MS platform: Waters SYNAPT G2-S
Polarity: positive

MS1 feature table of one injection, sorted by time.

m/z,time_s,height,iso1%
299.274,488,1.0e2,-
152.062,488,9.5e1,-
283.030,489,2.0e2,-
301.058,489,1.7e2,-
227.021,489,1.7e2,-
279.161,489,1.3e2,-
246.862,491,2.7e2,-
193.930,491,2.6e2,-
176.983,491,1.9e2,-
153.004,491,1.3e2,-
184.884,491,1.3e2,-
118.967,491,1.2e2,-
296.844,491,9.6e1,-
246.902,492,2.7e2,-
248.966,492,1.9e2,-
218.867,492,1.9e2,-
365.105,492,1.6e2,-
265.131,492,1.5e2,-
224.929,492,1.1e2,-
256.890,492,1.1e2,-
284.894,492,1.1e2,-
430.244,492,8.9e1,-
250.963,493,2.0e2,-
164.128,493,1.8e2,-
183.912,493,1.6e2,-
184.955,493,1.1e2,-
154.982,493,9.8e1,-
114.091,494,1.4e2,-
175.148,496,1.7e2,-
445.117,496,1.6e2,-
134.060,496,1.6e2,-
297.257,496,1.2e2,-
193.122,496,1.1e2,-
215.180,496,1.1e2,-
185.133,496,1.0e2,-
255.269,496,1.0e2,-
301.288,496,9.9e1,-
150.112,497,2.3e2,-
188.974,497,2.2e2,-
180.067,497,1.6e2,-
141.935,497,1.4e2,-
164.916,497,1.3e2,-
241.884,497,1.2e2,-
153.068,497,1.2e2,-
302.078,498,2.4e2,-
272.878,498,2.2e2,-
193.131,498,1.7e2,-
192.913,498,9.7e1,-
192.940,499,2.0e2,-
130.159,499,1.7e2,-
158.096,500,3.2e2,-
145.101,500,2.5e2,-
226.041,500,1.1e2,-
181.101,500,1.0e2,-
121.028,500,9.6e1,-
279.230,500,9.0e1,-
175.131,501,2.2e2,-
269.225,501,2.2e2,-
266.149,501,2.1e2,-
163.039,501,1.7e2,-
221.154,501,1.6e2,-
299.082,501,1.6e2,-
253.195,501,1.1e2,-
167.033,501,1.0e2,-
199.148,501,9.7e1,-
180.887,502,1.7e2,-
134.974,502,1.6e2,-
150.991,504,1.4e2,-
249.184,504,1.0e2,-
223.147,504,9.0e1,-
121.065,505,3.0e2,-
372.102,505,2.6e2,-
229.194,505,1.9e2,-
357.067,505,1.9e2,-
445.117,505,1.6e2,-
188.129,505,1.5e2,-
429.090,505,1.5e2,-
239.179,505,1.4e2,-
281.226,505,1.2e2,-
284.049,505,1.1e2,-
180.110,506,2.5e2,-
227.022,506,2.2e2,-
271.242,506,2.0e2,-
221.132,506,1.6e2,-
247.242,506,1.3e2,-
251.178,506,1.3e2,-
172.170,506,1.3e2,-
193.159,506,1.1e2,-
215.179,506,9.2e1,-
217.100,507,1.9e2,-
136.022,507,1.4e2,-
171.117,507,1.0e2,-
226.159,507,9.8e1,-
157.101,507,9.6e1,-
177.165,507,9.4e1,-
192.146,507,9.2e1,-
114.969,508,1.0e2,-
183.095,509,2.8e2,-
182.962,509,1.9e2,-
116.971,509,1.9e2,-
102.948,509,1.3e2,-
184.932,509,1.1e2,-
240.893,509,1.1e2,-
237.164,510,1.4e2,-
392.285,510,1.3e2,-
191.107,510,1.2e2,-
135.117,510,1.0e2,-
149.096,510,9.1e1,-
133.101,512,2.2e2,-
243.211,512,1.9e2,-
225.061,512,1.9e2,-
203.143,512,1.8e2,-
257.226,512,1.7e2,-
175.148,512,1.4e2,-
135.080,512,1.4e2,-
129.069,512,1.3e2,-
215.201,512,1.2e2,-
132.082,512,9.7e1,-
132.044,512,9.3e1,-
287.272,513,1.8e2,-
283.241,513,1.6e2,-
299.272,513,1.6e2,-
114.948,513,1.6e2,-
273.257,513,1.5e2,-
229.235,513,1.4e2,-
278.887,513,1.3e2,-
116.964,513,1.1e2,-
148.953,513,9.8e1,-
286.281,513,9.8e1,-
279.319,513,9.7e1,-
221.073,513,9.1e1,-
132.958,514,2.5e2,-
413.265,514,2.4e2,-
170.915,514,2.1e2,-
241.884,514,2.0e2,-
125.026,514,1.6e2,-
244.935,514,1.5e2,-
118.967,514,1.3e2,-
132.980,514,1.3e2,-
176.916,514,1.2e2,-
195.915,514,1.0e2,-
183.037,514,8.9e1,-
213.161,516,2.3e2,-
298.082,516,2.2e2,-
173.095,516,1.6e2,-
232.167,516,1.2e2,-
221.152,516,1.2e2,-
303.303,516,1.1e2,-
155.086,516,1.1e2,-
430.089,516,1.0e2,-
279.156,516,9.5e1,-
163.112,517,2.3e2,-
209.011,517,1.9e2,-
105.070,517,1.5e2,-
253.143,517,1.5e2,-
193.122,517,1.4e2,-
301.286,517,1.1e2,-
225.163,517,1.1e2,-
279.061,517,9.6e1,-
284.294,518,1.8e2,-
429.085,518,1.6e2,-
186.185,518,1.5e2,-
279.137,518,1.3e2,-
235.147,518,1.2e2,-
373.098,518,1.2e2,-
121.101,518,1.1e2,-
251.179,518,1.1e2,-
227.235,518,9.7e1,-
176.948,519,1.1e2,-
202.894,520,2.0e2,-
173.078,520,2.0e2,-
183.912,520,1.1e2,-
176.914,520,9.8e1,-
277.077,522,2.7e2,-
187.148,522,2.7e2,-
279.230,522,1.5e2,-
297.046,522,1.4e2,-
279.183,522,1.3e2,-
136.022,522,1.3e2,-
180.067,522,9.3e1,-
100.076,522,8.8e1,-
131.086,523,2.7e2,-
297.256,523,1.2e2,-
289.288,523,1.2e2,-
202.076,523,9.7e1,-
201.046,524,3.2e2,-
130.032,524,2.3e2,-
446.118,524,1.1e2,-
172.992,525,1.4e2,-
179.917,525,1.4e2,-
184.930,525,1.3e2,-
176.985,525,1.2e2,-
247.870,525,1.2e2,-
213.887,525,1.1e2,-
116.964,525,1.0e2,-
217.102,526,2.4e2,-
117.070,527,1.8e2,-
235.148,527,1.5e2,-
237.221,527,1.4e2,-
301.289,527,9.1e1,-
300.062,528,3.1e2,-
220.112,528,2.0e2,-
207.032,528,1.9e2,-
301.058,528,1.8e2,-
173.154,528,1.6e2,-
299.080,528,1.5e2,-
241.195,528,1.3e2,-
152.062,528,1.2e2,-
182.009,528,1.2e2,-
200.184,528,1.1e2,-
278.889,528,1.1e2,-
197.132,528,9.3e1,-
123.055,528,8.9e1,-
185.133,529,1.3e2,-
430.091,529,1.2e2,-
171.116,529,1.2e2,-
175.113,529,1.2e2,-
232.168,529,1.1e2,-
249.185,529,9.9e1,-
132.045,529,9.8e1,-
111.011,531,1.8e2,-
116.971,532,2.1e2,-
176.998,532,1.4e2,-
180.110,533,3.2e2,-
205.158,533,2.4e2,-
195.117,533,1.5e2,-
173.096,533,1.3e2,-
286.280,533,1.2e2,-
189.164,533,1.2e2,-
247.242,533,9.9e1,-
233.132,533,9.8e1,-
224.064,534,2.7e2,-
150.027,534,2.4e2,-
279.212,534,1.5e2,-
229.233,534,1.4e2,-
251.180,534,1.4e2,-
113.133,534,1.3e2,-
135.079,534,1.3e2,-
183.117,534,1.0e2,-
309.257,534,1.0e2,-
162.967,535,1.7e2,-
203.179,535,1.6e2,-
252.144,535,1.3e2,-
256.262,535,1.3e2,-
221.115,535,1.3e2,-
135.044,535,1.2e2,-
429.082,535,1.0e2,-
254.868,536,2.2e2,-
155.974,536,1.7e2,-
170.990,536,1.7e2,-
158.972,536,1.2e2,-
118.967,536,1.1e2,-
130.943,536,1.1e2,-
155.154,536,1.1e2,-
193.930,537,3.1e2,-
156.962,537,3.1e2,-
150.112,537,2.9e2,-
413.265,537,2.7e2,-
280.870,537,1.8e2,-
174.900,537,1.6e2,-
202.895,537,1.5e2,-
230.867,537,1.4e2,-
179.916,537,1.2e2,-
138.965,537,1.0e2,-
220.109,538,1.4e2,-
233.188,538,8.9e1,-
300.297,540,1.8e2,-
221.153,540,1.7e2,-
253.143,540,1.4e2,-
136.990,541,1.7e2,-
279.156,541,1.3e2,-
132.959,542,2.8e2,-
174.951,542,2.2e2,-
118.942,542,1.8e2,-
272.878,542,1.7e2,-
190.986,542,1.7e2,-
208.883,542,1.4e2,-
136.954,542,1.2e2,-
232.884,542,1.2e2,-
137.964,542,1.1e2,-
264.911,542,1.0e2,-
195.119,542,9.0e1,-
249.183,543,9.2e1,-
445.120,544,2.1e2,-
237.163,544,1.6e2,-
193.158,544,1.1e2,-
225.042,545,3.3e2,-
121.065,545,3.1e2,-
356.069,545,2.3e2,-
177.090,545,2.2e2,-
297.045,545,2.0e2,-
297.256,545,1.9e2,-
257.227,545,1.6e2,-
429.085,545,1.5e2,-
299.084,545,1.4e2,-
237.221,545,1.4e2,-
199.148,545,1.2e2,-
121.029,545,1.2e2,-
158.154,545,1.1e2,-
191.107,545,1.1e2,-
163.147,545,9.2e1,-
267.209,545,8.9e1,-
372.101,546,1.8e2,-
225.059,546,1.7e2,-
256.263,546,1.6e2,-
283.244,546,1.4e2,-
215.200,546,1.3e2,-
171.117,546,1.2e2,-
128.062,546,1.2e2,-
134.060,546,1.1e2,-
235.149,546,1.0e2,-
167.033,546,9.6e1,-
191.085,547,1.7e2,-
180.066,547,1.1e2,-
227.200,548,9.1e1,-
145.101,549,3.1e2,-
357.068,549,1.6e2,-
253.195,549,1.4e2,-
284.049,549,1.2e2,-
266.998,549,1.1e2,-
215.178,549,1.1e2,-
201.046,550,2.8e2,-
266.149,550,1.9e2,-
221.132,550,1.4e2,-
239.179,550,1.3e2,-
233.074,551,2.1e2,-
173.153,551,1.4e2,-
132.981,551,1.3e2,-
147.080,551,1.2e2,-
222.112,552,2.4e2,-
254.868,552,2.2e2,-
249.156,552,1.9e2,-
230.867,552,1.6e2,-
229.860,552,1.4e2,-
180.068,552,9.2e1,-
114.091,552,9.0e1,-
231.898,553,1.8e2,-
132.904,553,1.7e2,-
244.933,553,1.4e2,-
183.913,553,1.3e2,-
172.991,553,1.2e2,-
102.949,553,1.1e2,-
160.974,553,1.1e2,-
283.030,555,2.5e2,-
147.116,555,1.4e2,-
392.286,555,1.2e2,-
171.098,556,2.7e2,-
301.059,556,2.1e2,-
113.132,556,1.0e2,-
301.289,556,1.0e2,-
163.039,556,9.6e1,-
294.110,556,9.6e1,-
180.947,557,2.9e2,-
170.914,557,2.6e2,-
184.992,557,1.5e2,-
139.963,557,1.5e2,-
146.960,557,1.5e2,-
130.965,557,1.4e2,-
429.232,557,1.4e2,-
240.890,557,1.4e2,-
176.914,557,1.2e2,-
306.884,557,1.2e2,-
192.926,557,1.1e2,-
262.861,557,1.1e2,-
212.919,557,9.7e1,-
159.946,557,9.1e1,-
280.871,558,3.0e2,-
296.844,558,2.8e2,-
184.957,558,2.6e2,-
264.872,558,2.5e2,-
173.078,558,2.3e2,-
224.927,558,2.1e2,-
174.951,558,2.1e2,-
212.935,558,1.6e2,-
264.911,558,1.6e2,-
190.945,558,1.1e2,-
247.864,558,1.1e2,-
302.819,558,1.0e2,-
189.000,559,2.5e2,-
176.984,559,1.4e2,-
233.072,560,3.0e2,-
251.122,560,2.2e2,-
209.011,560,1.8e2,-
160.120,560,1.6e2,-
202.077,560,1.4e2,-
279.158,560,1.4e2,-
221.116,560,1.1e2,-
373.097,560,9.6e1,-
199.149,560,8.8e1,-
171.100,561,1.9e2,-
445.119,561,1.7e2,-
241.194,561,1.7e2,-
203.179,561,1.5e2,-
233.132,561,1.3e2,-
292.869,562,2.0e2,-
265.253,562,1.4e2,-
226.159,562,1.2e2,-
135.117,562,9.5e1,-
203.106,562,8.9e1,-
246.902,563,3.3e2,-
